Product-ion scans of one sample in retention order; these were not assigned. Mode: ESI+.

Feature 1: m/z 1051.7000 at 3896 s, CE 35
326.2193;0.29
647.3639;1.00
742.5764;0.53
757.5578;0.26
877.6329;0.32
901.3043;0.58
969.0391;0.27
1000.0050;0.76
1007.8542;0.29
1030.5835;0.64

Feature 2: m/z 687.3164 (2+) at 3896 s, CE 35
350.3906;0.21
548.3587;0.23
568.2123;1.00
639.2939;0.29
669.0022;0.31
735.6420;0.27
778.5798;0.25
806.5456;0.71
905.5291;0.22
1208.5009;0.64

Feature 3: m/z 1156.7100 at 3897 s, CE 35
534.6210;0.16
666.6367;0.23
682.4580;1.00
715.0018;0.86
1007.4670;0.31
1008.1930;0.28
1022.5525;0.34
1100.7819;0.66
1117.8770;0.36
1139.7571;0.52

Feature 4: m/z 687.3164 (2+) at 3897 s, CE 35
469.1036;0.29
568.1983;1.00
604.9034;0.30
639.2784;0.53
735.4766;0.27
806.3393;0.90
807.4247;0.34
905.5796;0.22
1208.2667;0.47
1209.3236;0.24

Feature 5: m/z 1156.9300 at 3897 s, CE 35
665.1580;0.27
731.2014;0.43
893.0261;0.44
932.5453;0.57
943.3622;0.42
1095.9312;0.23
1106.0953;0.44
1118.9434;0.78
1133.1790;1.00
1138.5308;0.33

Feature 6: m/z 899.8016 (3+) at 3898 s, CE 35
607.3474;0.12
844.7446;0.17
1798.2961;0.13
1926.3590;0.87
1955.1566;0.42
1960.1107;1.00
1973.0726;0.18
1980.8846;0.16
1983.8845;0.73
1984.6842;0.17

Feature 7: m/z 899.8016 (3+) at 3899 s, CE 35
607.4155;0.22
1285.5118;0.19
1811.7043;0.25
1867.7377;0.17
1890.5875;0.52
1925.2408;0.39
1938.1833;0.19
1953.2504;0.56
1977.0100;0.25
1985.6310;1.00

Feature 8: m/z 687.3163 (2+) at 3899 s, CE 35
350.2886;0.67
568.1917;1.00
598.1262;0.21
604.8679;0.22
639.3248;0.39
735.5259;0.33
783.7397;0.23
806.4149;0.67
905.5700;0.33
1208.2755;0.92

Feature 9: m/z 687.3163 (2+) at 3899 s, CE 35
469.0002;0.36
568.2299;1.00
569.4800;0.23
604.9147;0.49
639.2686;0.41
735.5587;0.25
806.4137;0.59
807.6272;0.19
905.5467;0.20
1208.5999;0.56

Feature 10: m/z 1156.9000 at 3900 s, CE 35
682.1570;0.10
714.1462;0.21
743.0613;0.07
764.5693;0.09
1007.5496;0.66
1024.6533;1.00
1036.6863;0.12
1107.8131;0.50
1114.8148;0.11
1152.2793;0.08

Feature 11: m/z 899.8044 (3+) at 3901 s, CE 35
1045.8801;0.19
1870.9205;0.25
1876.1793;0.42
1930.0237;0.43
1964.7419;0.78
1968.1544;0.35
1971.1915;0.18
1979.9020;0.31
1987.7498;1.00
1992.4323;0.23

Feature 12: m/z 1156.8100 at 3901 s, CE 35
467.3156;0.37
600.8903;0.25
811.6151;0.13
1007.6636;0.38
1039.0408;0.26
1048.0309;0.14
1077.9677;1.00
1098.8978;0.45
1112.1658;0.41
1139.3315;0.35

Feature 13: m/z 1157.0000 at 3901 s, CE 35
674.7502;0.27
682.6985;0.25
771.5382;0.42
809.7822;0.27
1007.8242;0.47
1078.7401;1.00
1112.9624;0.49
1113.7006;0.71
1135.9901;0.27
1139.2031;0.38

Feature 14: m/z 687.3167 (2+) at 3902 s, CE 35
469.3414;0.39
568.0396;1.00
591.2878;0.25
643.8681;0.20
806.3067;0.45
883.1304;0.26
906.4749;0.34
1061.5936;0.24
1208.2815;0.48
1209.4546;0.32

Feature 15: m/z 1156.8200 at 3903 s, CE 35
570.2301;0.13
583.4164;0.07
714.3469;0.24
844.6064;0.26
961.2898;0.47
1006.4673;0.31
1048.4512;0.79
1094.8208;0.71
1132.4310;1.00
1141.0201;0.77

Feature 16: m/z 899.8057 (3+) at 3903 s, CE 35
1854.5074;0.29
1889.7073;0.10
1953.0765;0.25
1967.9481;1.00
1972.0969;0.34
1975.6564;0.22
1986.6241;0.27
1995.5603;0.36
1996.5447;0.34
1998.8673;0.28

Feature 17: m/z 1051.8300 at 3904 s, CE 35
361.8397;0.64
396.4624;0.20
409.3549;0.11
434.1161;0.17
470.7515;0.75
551.3269;0.86
896.5094;1.00
920.4746;0.26
965.0225;0.69
1021.3988;0.62

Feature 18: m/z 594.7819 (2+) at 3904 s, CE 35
355.3386;0.08
383.1173;0.13
454.1584;0.32
491.4010;0.30
512.1569;0.66
576.7366;0.09
698.2393;0.33
735.2532;0.48
806.2070;0.25
1023.3313;1.00

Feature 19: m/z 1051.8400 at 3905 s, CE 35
515.8684;0.13
743.5655;0.14
809.6256;0.14
880.2096;0.17
890.0048;0.12
968.2542;0.34
986.9689;0.19
1010.1055;0.17
1022.6908;0.57
1023.3630;1.00

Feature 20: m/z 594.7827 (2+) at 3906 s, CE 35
383.0483;0.33
454.2402;0.36
512.1638;0.52
570.4453;0.18
630.2982;0.16
698.1862;0.26
735.4125;0.47
923.8804;0.30
1022.8463;0.32
1023.4761;1.00

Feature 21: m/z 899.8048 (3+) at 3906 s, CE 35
1771.7611;0.25
1844.2512;0.50
1884.8352;0.28
1941.7249;0.28
1952.4041;0.38
1965.5383;0.48
1970.8136;1.00
1976.9949;0.76
1987.2596;0.40
1994.9723;0.82

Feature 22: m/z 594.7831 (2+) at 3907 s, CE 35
383.0630;0.19
454.1545;0.32
491.3021;0.27
512.1459;0.43
698.1932;0.25
735.4265;0.38
806.5203;0.24
924.2347;0.23
1022.8087;0.23
1023.4576;1.00

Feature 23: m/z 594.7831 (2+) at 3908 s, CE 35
454.1354;0.34
491.3927;0.27
512.0952;0.56
512.8040;0.25
552.3377;0.13
735.4352;0.44
806.6358;0.17
924.2819;0.23
1023.3290;1.00
1024.4225;0.32

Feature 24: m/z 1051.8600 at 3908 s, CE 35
282.9934;0.26
443.3553;0.24
487.0466;0.23
807.2769;0.41
859.7097;0.32
905.6694;0.37
918.0000;1.00
920.0071;0.79
930.2179;0.84
976.1772;0.26

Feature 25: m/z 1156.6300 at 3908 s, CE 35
352.1288;0.24
586.3766;0.24
649.7501;0.18
703.7778;0.15
747.4908;0.42
1007.4026;0.92
1105.6101;0.18
1118.3584;0.14
1119.1814;0.93
1120.2203;1.00

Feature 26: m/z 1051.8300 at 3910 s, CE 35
780.0076;0.44
827.2183;0.66
861.4846;0.46
880.5332;0.37
898.8186;0.34
920.9276;0.85
929.6305;0.46
1022.7866;0.57
1035.8657;0.23
1039.2323;1.00

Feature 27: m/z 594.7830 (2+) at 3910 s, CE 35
383.1951;0.20
491.3774;0.24
503.8771;0.14
512.3569;0.54
570.4299;0.18
698.3412;0.22
735.4799;0.21
806.4553;0.19
1023.2385;1.00
1024.3518;0.73

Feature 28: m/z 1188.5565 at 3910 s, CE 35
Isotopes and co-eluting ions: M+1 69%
667.0620;0.08
701.9341;0.23
743.2875;0.29
930.6332;0.13
1063.9022;0.15
1064.9124;1.00
1072.8296;0.35
1088.2399;0.29

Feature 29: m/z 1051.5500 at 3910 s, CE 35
742.7408;0.25
776.1227;0.22
783.2745;0.41
823.2806;0.22
889.1573;0.49
931.4722;0.28
999.6887;1.00
1013.0742;0.22
1033.9030;0.57
1035.3408;0.51

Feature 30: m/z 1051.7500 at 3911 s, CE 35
730.7632;0.22
805.8776;0.25
889.2076;0.47
894.6578;0.35
929.5886;0.97
930.9088;1.00
937.5867;0.27
999.8501;0.25
1007.9708;0.20
1035.8529;0.24

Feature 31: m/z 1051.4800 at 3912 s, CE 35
661.6361;0.15
782.7282;0.24
834.0525;0.16
855.3383;0.23
875.4601;0.19
878.3300;0.20
929.5057;0.29
963.5798;0.16
997.3147;1.00
1014.8564;0.30

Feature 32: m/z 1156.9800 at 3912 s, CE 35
342.2356;0.49
583.8096;1.00
664.3666;0.46
682.4280;0.87
794.7828;0.49
979.3961;0.70
1071.6018;0.44
1112.0597;0.24
1134.1597;0.53
1138.6216;0.68

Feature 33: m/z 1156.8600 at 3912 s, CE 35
890.6384;0.54
992.9309;0.47
1015.9368;0.58
1032.7000;0.58
1056.9152;0.52
1072.7712;0.39
1074.6279;0.32
1098.5037;0.99
1102.8696;1.00
1138.7263;0.30

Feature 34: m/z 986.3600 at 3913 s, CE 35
719.8265;0.51
739.2841;0.82
804.9229;0.36
868.3187;1.00
874.7904;0.29
892.1439;0.42
937.0000;0.45
964.2600;0.35
968.6860;0.35
969.5636;0.95

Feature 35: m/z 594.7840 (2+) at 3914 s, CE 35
454.2438;0.37
491.3154;0.35
512.3517;0.65
577.5023;0.19
698.1842;0.23
735.4920;0.43
806.5025;0.21
924.1878;0.22
1023.3022;1.00
1024.3699;0.58

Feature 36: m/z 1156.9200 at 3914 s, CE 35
888.6442;0.38
892.3757;0.27
898.7743;0.25
997.5911;0.21
998.8005;0.29
1007.6229;1.00
1119.1919;0.65
1132.3621;0.51
1138.5629;0.27
1145.7661;0.26

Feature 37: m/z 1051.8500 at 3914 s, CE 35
649.7007;0.16
742.4084;0.17
824.0049;0.09
902.5665;0.13
951.9797;0.25
1019.7164;0.18
1023.5824;0.45
1026.0621;1.00
1033.7672;0.09
1036.2603;0.24

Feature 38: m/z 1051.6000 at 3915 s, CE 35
816.9183;0.24
873.7620;0.20
889.0132;0.44
898.7830;0.19
918.7856;0.68
954.3839;0.54
981.9276;0.51
1001.0308;1.00
1029.8447;0.48
1031.3940;0.72

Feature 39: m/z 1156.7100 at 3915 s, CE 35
325.7757;0.13
522.4821;0.07
554.2787;0.16
659.9461;0.11
976.8737;0.19
1007.6305;0.24
1076.8606;0.37
1081.4075;0.07
1093.8700;1.00

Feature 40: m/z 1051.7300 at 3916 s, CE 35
326.1602;0.27
435.2206;0.67
688.6990;0.19
847.4601;0.14
855.8860;0.51
880.5265;0.10
919.9012;1.00
929.8813;0.67
982.7921;0.88
1035.8391;0.80

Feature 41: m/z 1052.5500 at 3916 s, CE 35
491.2020;0.12
570.5096;0.08
735.4659;1.00
788.4093;0.08
806.5026;0.31
816.6654;0.03
869.6240;0.04
887.5560;0.31
954.4695;0.04
1034.6282;0.06

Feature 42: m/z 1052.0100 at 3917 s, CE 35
497.5319;0.42
735.2270;0.45
782.4065;0.93
920.0626;0.45
1011.0724;1.00
1014.3101;0.50
1016.4757;0.41
1022.3274;0.40
1035.5242;0.64
1039.1104;0.41

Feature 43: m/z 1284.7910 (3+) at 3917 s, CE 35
1349.0918;0.16
1409.9143;0.16
1752.1456;0.38
1919.6873;1.00
1942.5082;0.64
1969.1541;0.43
1979.1799;0.33
1983.5289;0.38
1995.7064;0.39
1998.5660;0.58

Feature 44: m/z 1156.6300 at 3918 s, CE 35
671.3297;0.11
682.0818;0.20
742.8033;0.25
842.5449;0.18
1007.3074;0.25
1120.9500;0.82
1121.8899;0.16
1124.4103;1.00
1128.0724;0.29
1139.7202;0.15

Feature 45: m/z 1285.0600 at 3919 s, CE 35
520.6550;0.20
822.6326;0.14
992.8785;0.19
1076.6302;1.00
1194.7501;0.16
1218.7583;0.31
1234.7783;0.53
1265.2812;0.49
1267.2588;0.99
1273.2598;0.41

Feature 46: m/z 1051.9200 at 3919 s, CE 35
504.7112;0.12
744.2963;0.25
832.0211;0.38
863.7535;0.11
941.8029;0.10
984.0420;1.00
1028.5648;0.25
1034.3650;0.95
1035.5986;0.29
1037.5216;0.40

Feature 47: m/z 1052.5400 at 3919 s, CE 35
491.3256;0.23
570.2233;0.14
717.3395;0.08
735.3656;1.00
788.3961;0.12
806.4597;0.35
859.2893;0.08
887.3550;0.46
888.0051;0.08
1035.5884;0.07

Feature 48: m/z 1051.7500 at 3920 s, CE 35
496.3448;0.37
548.0567;0.50
847.2677;0.17
887.4561;0.15
888.9288;0.45
924.3263;0.43
933.1700;0.47
970.4983;0.15
988.6516;1.00
1035.2368;0.19

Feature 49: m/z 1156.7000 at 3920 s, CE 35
341.9032;0.55
654.9696;0.16
682.6345;0.12
864.2942;0.41
871.4351;0.21
890.2605;0.68
919.2618;0.13
1007.7141;0.52
1115.0505;0.35
1134.5309;1.00

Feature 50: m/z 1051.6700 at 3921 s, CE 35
326.3904;0.29
420.0818;0.31
426.2910;0.29
571.8846;0.51
591.5405;0.36
905.3494;0.47
919.7352;1.00
993.6361;0.54
1003.1102;0.28
1032.8286;0.26

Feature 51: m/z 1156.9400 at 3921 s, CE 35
567.1036;0.16
649.7021;0.14
686.3179;0.21
931.8859;0.12
936.7871;0.26
1108.1494;0.22
1110.5525;0.96
1122.9011;0.47
1130.5227;1.00
1134.0035;0.27

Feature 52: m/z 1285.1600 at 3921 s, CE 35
609.4811;0.20
912.4509;0.29
1153.8376;0.29
1230.2759;0.24
1240.8303;0.26
1246.3739;0.57
1248.5701;0.36
1250.8857;0.19
1253.7535;1.00
1256.9246;0.68

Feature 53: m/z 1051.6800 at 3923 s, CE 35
672.8458;0.58
789.7819;0.46
887.2589;0.53
888.0317;0.36
935.3872;0.54
958.3617;0.42
989.6406;0.49
997.8914;0.90
1033.2277;0.93
1036.0203;1.00

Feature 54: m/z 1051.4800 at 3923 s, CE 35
711.5876;0.13
814.4187;0.16
920.0073;0.18
930.2679;0.25
1002.7042;0.36
1013.5410;0.50
1014.3694;0.28
1024.5531;0.94
1029.7439;1.00
1033.8286;0.21

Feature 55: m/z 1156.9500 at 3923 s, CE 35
858.2188;0.93
1108.0898;0.64
1110.6721;1.00
1120.6716;0.53

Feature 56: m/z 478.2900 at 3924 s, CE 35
337.3640;1.00
397.4342;0.02
460.2450;0.08

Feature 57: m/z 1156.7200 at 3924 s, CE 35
338.8933;0.21
455.3856;0.24
526.7255;1.00
654.9581;0.37
798.2057;0.69
923.1115;0.83
960.9703;0.30
968.1459;0.38
1057.7727;0.40
1137.4595;0.35

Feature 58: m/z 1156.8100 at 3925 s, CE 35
683.9061;0.47
730.4174;0.73
739.3326;0.90
742.3398;0.47
972.6144;0.42
978.3156;0.66
980.2292;0.91
989.4130;0.71
1038.3809;0.89
1134.6545;1.00

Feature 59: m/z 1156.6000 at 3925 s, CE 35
524.1088;0.10
672.6712;0.12
679.2974;0.15
811.4680;0.16
922.5629;0.23
967.9011;0.46
977.0243;0.07
1030.2917;0.50
1074.2683;0.33
1097.7448;1.00

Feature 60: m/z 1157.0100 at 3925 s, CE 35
454.4663;0.18
462.9471;0.14
682.5054;0.65
714.3413;0.25
835.5687;0.36
908.8014;0.18
1093.6742;1.00
1127.2576;0.20
1130.7358;0.69
1138.7290;0.51

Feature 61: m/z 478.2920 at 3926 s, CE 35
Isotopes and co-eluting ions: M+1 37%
337.3163;1.00
460.4675;0.07

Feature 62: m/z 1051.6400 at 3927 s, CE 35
730.5333;0.28
854.6792;0.43
867.2386;0.42
892.2463;0.20
937.6578;0.37
938.6411;0.59
943.3682;0.41
997.3977;1.00
1036.8879;0.33
1041.8799;0.28

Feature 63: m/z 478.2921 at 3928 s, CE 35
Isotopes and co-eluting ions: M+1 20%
337.2984;1.00
460.2491;0.12
461.3195;0.03

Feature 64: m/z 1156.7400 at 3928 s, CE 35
454.1612;0.23
535.3245;0.19
585.2445;0.35
960.5560;0.25
980.0594;0.22
1007.5613;0.20
1084.6194;0.76
1105.5635;0.22
1112.2643;1.00
1114.2491;0.30

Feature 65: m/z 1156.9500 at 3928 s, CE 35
445.0005;0.38
652.4678;0.54
682.8936;0.69
716.5002;0.65
829.3398;0.50
907.4991;0.37
995.7319;0.66
1007.6450;1.00
1124.7677;0.31
1137.2842;0.61

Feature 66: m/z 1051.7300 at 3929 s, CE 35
334.0949;0.47
732.1216;0.83
761.5314;1.00
780.4775;0.61
802.6180;0.88
903.3939;0.39
917.7756;0.58
921.4698;0.45
959.2747;0.80
1038.4336;0.88

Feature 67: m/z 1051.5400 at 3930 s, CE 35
618.7417;0.16
733.2457;0.30
778.7835;0.16
852.1731;0.72
853.4023;0.17
889.0205;0.19
908.5767;1.00
937.7411;0.59
950.5389;0.71
1023.7698;0.46

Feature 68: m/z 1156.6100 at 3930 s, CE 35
583.6012;0.15
682.8102;0.12
809.2955;0.15
831.1672;0.27
868.4734;0.23
894.8732;0.14
1007.5732;0.16
1102.6626;0.35
1111.0665;0.57
1127.0273;1.00

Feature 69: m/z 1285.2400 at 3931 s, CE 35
633.0394;0.18
1145.3076;0.52
1151.6042;0.24
1239.1091;0.31
1247.6384;0.25
1254.2205;0.35
1254.8242;0.65
1255.9604;1.00
1256.9895;0.82
1262.7949;0.37

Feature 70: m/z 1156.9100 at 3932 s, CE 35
399.3726;1.00
670.0149;0.27
1007.8500;0.15
1057.7498;0.20
1087.7955;0.09

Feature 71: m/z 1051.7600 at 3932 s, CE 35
691.1062;0.24
811.8120;0.40
856.6335;0.57
865.8475;1.00
880.0529;0.71
889.0343;0.55
929.3538;0.37
936.7562;0.24
998.8438;0.70
1007.9337;0.73

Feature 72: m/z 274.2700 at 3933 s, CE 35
238.2622;0.04
256.2360;1.00

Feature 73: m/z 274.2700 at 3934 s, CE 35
238.3004;0.05
256.2581;1.00

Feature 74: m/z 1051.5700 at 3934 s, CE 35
523.4020;0.17
550.7145;0.23
625.6714;0.42
649.6200;0.30
679.0303;0.41
928.4865;1.00
960.1821;0.20
998.0085;0.60
1015.7263;0.97

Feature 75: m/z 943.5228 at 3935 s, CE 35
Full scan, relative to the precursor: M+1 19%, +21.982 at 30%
617.8808;0.37
683.4623;0.41
699.4095;0.38
740.2745;0.49
795.6690;0.54
811.4448;0.58
857.0106;0.46
911.1487;1.00
925.5349;0.84
926.5183;0.82

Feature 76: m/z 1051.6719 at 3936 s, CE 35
449.8118;0.14
453.2886;0.11
619.3507;0.45
687.1561;0.14
750.4502;0.25
817.8988;0.29
823.4957;1.00
844.6257;0.13
938.7002;0.18
967.6152;0.66

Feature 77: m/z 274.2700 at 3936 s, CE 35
238.3027;0.04
256.2599;1.00

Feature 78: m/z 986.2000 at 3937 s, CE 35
614.7136;0.18
813.2988;0.43
825.4412;0.45
831.4839;0.19
897.1797;0.38
941.3423;0.41
952.2408;0.49
960.8057;0.26
963.0093;0.45
969.4781;1.00

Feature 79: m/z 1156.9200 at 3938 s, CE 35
583.1466;0.13
682.6696;0.09
829.3529;0.12
876.6370;0.18
899.8988;0.09
1007.5525;0.20
1057.6029;0.21
1074.9679;0.11
1118.8251;1.00
1139.6239;0.27

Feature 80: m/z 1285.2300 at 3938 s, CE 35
362.8907;0.29
715.6546;0.23
748.3796;0.68
752.5099;0.24
1177.3009;0.19
1189.3345;0.24
1227.0524;0.29
1231.5039;0.58
1255.9690;1.00
1266.7257;0.19

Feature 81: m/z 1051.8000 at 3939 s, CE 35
373.3991;0.16
500.5441;0.13
832.2219;0.28
838.6265;1.00
889.4146;0.31
914.5372;0.13
925.1481;0.72
984.5673;0.39
1001.6139;0.13
1007.2119;0.31

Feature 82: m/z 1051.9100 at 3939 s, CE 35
617.0618;0.13
799.4011;0.14
900.8574;0.18
927.3718;0.20
941.6469;0.28
985.6654;0.58
998.2346;0.38
1002.0496;0.80
1011.0417;1.00
1011.9856;0.20

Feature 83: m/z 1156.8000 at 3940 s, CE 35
682.5759;0.22
773.4146;0.59
908.4608;0.32
1015.6676;0.59
1017.6488;0.26
1020.2390;0.27
1042.3323;1.00
1054.6199;0.20
1105.3420;0.25
1124.4102;0.94

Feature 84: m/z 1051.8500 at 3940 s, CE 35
625.6970;0.36
696.0305;1.00
731.4901;0.30
753.4717;0.32
772.5701;0.55
809.6764;0.35
880.4536;0.63
910.8954;0.28
1038.3413;0.65
1050.0332;0.33

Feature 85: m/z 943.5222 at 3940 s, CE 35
737.3657;0.27
769.8063;0.23
778.4430;0.45
795.3878;0.25
808.1761;1.00
839.6042;0.40
856.2581;0.41
862.6234;0.36
906.1271;0.60
925.9811;0.60

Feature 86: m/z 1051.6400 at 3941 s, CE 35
533.8102;0.10
544.6538;0.11
860.2194;0.15
900.2848;0.12
925.1285;0.23
929.6663;0.36
964.6899;0.11
1011.0441;0.29
1036.0878;1.00
1037.1372;0.31

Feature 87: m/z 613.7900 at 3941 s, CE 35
247.1312;0.50
287.3462;0.54
456.7620;0.66
492.2217;1.00
493.4368;0.40
552.4161;0.43
568.4218;0.69
570.0767;0.61
595.5110;0.67
604.6107;0.41

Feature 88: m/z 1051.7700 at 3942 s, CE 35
669.5008;0.31
880.0657;0.35
890.8286;0.46
919.5031;0.54
924.5508;1.00
934.1217;0.30
978.6139;0.48
1001.1504;0.34
1025.7734;0.48
1033.7137;0.30

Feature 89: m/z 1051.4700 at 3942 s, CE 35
569.9404;0.39
576.4238;0.83
598.1479;0.25
828.6411;0.40
900.0072;0.33
911.3610;0.53
944.2700;0.43
948.9219;1.00
1007.1473;0.50
1026.9492;0.48

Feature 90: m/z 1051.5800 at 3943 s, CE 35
292.2444;0.09
779.4134;0.21
888.7589;0.37
1035.9110;1.00

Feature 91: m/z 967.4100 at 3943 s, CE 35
491.4131;0.31
683.1575;0.19
793.9706;0.23
870.3038;0.19
908.6085;0.31
929.5301;0.66
930.1530;0.41
936.5357;1.00
943.2673;0.16
948.4211;0.27

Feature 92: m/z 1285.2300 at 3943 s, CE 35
733.0272;0.18
897.0397;0.16
1012.5310;0.22
1034.8538;0.16
1191.8035;0.17
1225.5771;0.15
1256.5377;1.00
1261.1812;0.61
1265.0444;0.34
1267.3311;0.21

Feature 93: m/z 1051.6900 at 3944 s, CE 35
677.3514;0.47
742.8032;0.37
873.0066;0.70
899.9670;0.18
944.2485;0.21
954.0105;1.00
968.2856;0.78
1023.5482;0.43
1028.6384;0.30
1037.4520;0.44

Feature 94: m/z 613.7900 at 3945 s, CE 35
383.6682;0.47
432.8624;0.52
441.6829;0.35
483.1006;0.25
487.3200;1.00
525.0024;0.29
553.2302;0.58
566.9171;0.60
585.4918;0.95
608.6802;0.32

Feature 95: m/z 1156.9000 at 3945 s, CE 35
583.5182;0.10
654.4825;0.17
682.5601;0.21
1007.4576;0.27
1053.2825;0.45
1057.9244;0.11
1079.0127;0.13
1085.1638;1.00
1093.0518;0.25
1117.6567;0.31

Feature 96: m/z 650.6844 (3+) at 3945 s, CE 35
568.9142;0.23
817.2007;0.85
818.0938;0.16
852.8145;1.00
853.6749;0.20
1872.4817;0.21
1895.9407;0.09
1912.9105;0.61
1929.1981;0.54
1937.9354;0.26

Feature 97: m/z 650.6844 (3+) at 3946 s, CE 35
568.8871;0.20
817.1995;1.00
852.5129;0.87
853.1270;0.70
1832.7000;0.20
1899.7074;0.14
1900.4769;0.14
1903.4659;0.44
1905.5260;0.54
1929.7268;0.12

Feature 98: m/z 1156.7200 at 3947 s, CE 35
555.7662;0.16
578.6464;0.14
654.8320;0.14
898.7668;0.16
997.3053;0.21
1007.3578;0.18
1102.9056;0.33
1107.0575;0.24
1139.2062;0.12
1143.2062;1.00

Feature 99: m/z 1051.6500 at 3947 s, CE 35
668.4691;0.49
737.7831;1.00
964.2717;0.44
995.2030;0.70
1002.2812;0.56
1023.6482;0.92
1028.3032;0.34
1031.0396;0.30
1035.9089;0.75
1045.8523;0.45

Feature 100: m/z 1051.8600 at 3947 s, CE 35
439.3757;0.28
642.2634;0.37
644.4198;0.18
809.3942;0.49
917.3441;0.28
919.9353;0.29
937.6357;0.39
1002.3073;0.69
1019.3091;1.00
1035.7576;0.25

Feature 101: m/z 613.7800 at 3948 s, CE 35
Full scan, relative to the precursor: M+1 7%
486.9528;0.63
515.5345;0.77
525.4250;0.56
540.3871;0.72
564.9853;0.60
568.9543;0.70
571.3265;0.45
585.3268;0.46
596.5018;1.00
605.1620;0.59

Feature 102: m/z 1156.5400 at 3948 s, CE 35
437.1975;0.19
488.3266;0.21
682.2244;0.23
743.7664;0.12
962.9968;0.17
1007.0905;0.15
1043.5193;0.16
1097.8954;1.00
1110.4775;0.26
1127.6682;0.52

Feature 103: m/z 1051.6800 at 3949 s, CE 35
568.3470;0.16
608.6621;0.64
626.1326;0.41
839.2482;0.28
928.8934;1.00
932.2692;0.19
964.6541;0.45
978.6992;0.16
1025.6753;0.34
1033.1980;0.27

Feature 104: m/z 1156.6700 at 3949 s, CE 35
583.2538;0.10
682.6058;0.20
1036.7659;0.17
1047.7377;0.65
1090.8540;0.44
1112.4729;0.18
1116.5674;1.00
1132.1962;0.19
1133.8396;0.46
1139.9739;0.11

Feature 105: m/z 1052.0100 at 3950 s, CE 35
491.5175;0.72
645.9330;0.42
714.4873;0.37
778.8390;0.33
809.5148;0.77
892.4988;0.34
904.6304;0.31
1000.2247;0.36
1016.0522;0.50
1035.5730;1.00

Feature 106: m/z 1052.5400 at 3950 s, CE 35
471.4765;0.06
491.2342;0.15
735.4937;1.00
788.4968;0.09
806.3993;0.32
887.5073;0.40
930.0918;0.09
954.0636;0.05
957.4915;0.06
1028.0801;0.07

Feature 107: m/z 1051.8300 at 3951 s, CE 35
595.5516;0.35
597.1256;0.79
597.9187;0.28
634.7310;0.50
722.5720;1.00
736.5234;0.49
1012.0889;0.65
1023.2749;0.32

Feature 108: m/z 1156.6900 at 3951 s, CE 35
583.4542;0.51
616.6844;0.24
816.3212;0.39
1052.6576;0.49
1076.3961;0.70
1105.5430;1.00
1106.7261;0.27
1117.5486;0.27
1131.5122;0.96
1139.5308;0.44

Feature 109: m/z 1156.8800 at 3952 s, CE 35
552.9744;0.39
682.5471;1.00
700.6058;0.54
731.5342;0.24
821.1125;0.37
826.1827;0.38
905.9927;0.59
1007.4094;0.34
1020.5076;0.29
1138.3046;0.24

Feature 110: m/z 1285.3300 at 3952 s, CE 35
570.5283;0.10
647.5453;1.00
714.7314;0.16
1017.5906;0.45
1125.2903;0.19
1194.6396;0.06
1224.1532;0.32
1265.0546;0.33

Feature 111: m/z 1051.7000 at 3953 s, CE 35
375.0393;0.14
574.3733;0.12
619.9419;0.14
700.0398;1.00
734.5777;0.31
790.4543;0.67
822.6233;0.29
930.0286;0.85
968.3113;0.38
1029.4961;0.22

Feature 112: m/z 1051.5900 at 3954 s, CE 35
549.4280;0.25
591.0691;0.19
732.2726;0.27
855.0417;0.17
866.5531;0.56
899.8815;0.14
929.5660;0.74
992.7939;0.22
1006.0615;0.41
1037.2354;1.00

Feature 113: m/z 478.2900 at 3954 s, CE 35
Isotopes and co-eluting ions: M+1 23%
337.3968;1.00
460.3208;0.09

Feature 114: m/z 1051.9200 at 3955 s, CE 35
518.0599;0.51
809.7067;0.48
854.2786;0.78
859.6058;0.34
866.1111;0.31
888.6738;0.30
899.1694;0.33
930.1003;0.56
1010.5422;1.00
1034.0796;0.41

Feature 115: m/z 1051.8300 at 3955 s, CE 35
453.3308;0.17
707.2532;0.14
744.6938;0.13
854.9357;0.15
909.6224;0.16
949.5825;0.14
970.0635;0.35
1019.7748;0.81
1025.7262;1.00
1030.9594;0.14

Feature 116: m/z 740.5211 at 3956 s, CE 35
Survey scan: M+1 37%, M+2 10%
337.9932;0.02
550.4839;0.04
599.7289;0.27
600.5289;1.00
658.4440;0.03
685.3374;0.05
699.8362;0.02
705.3419;0.03
713.6779;0.03
723.5150;0.02

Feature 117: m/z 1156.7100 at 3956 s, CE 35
682.3550;0.83
782.8938;0.44
1007.6128;0.74
1024.6569;1.00
1068.5789;0.28
1082.9355;0.11

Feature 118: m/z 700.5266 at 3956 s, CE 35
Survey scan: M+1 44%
337.3083;0.13
364.3259;1.00
438.5056;0.03
523.4627;0.08
559.2093;0.03
568.1453;0.03
575.7541;0.05
668.5898;0.03
682.3450;0.11
691.1562;0.03

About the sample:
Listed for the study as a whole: food metagenome, blank sample
Mass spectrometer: LTQ-FT (Thermo Fisher Scientific)
This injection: food: Cheeses (processed); organism: food metagenome
Title: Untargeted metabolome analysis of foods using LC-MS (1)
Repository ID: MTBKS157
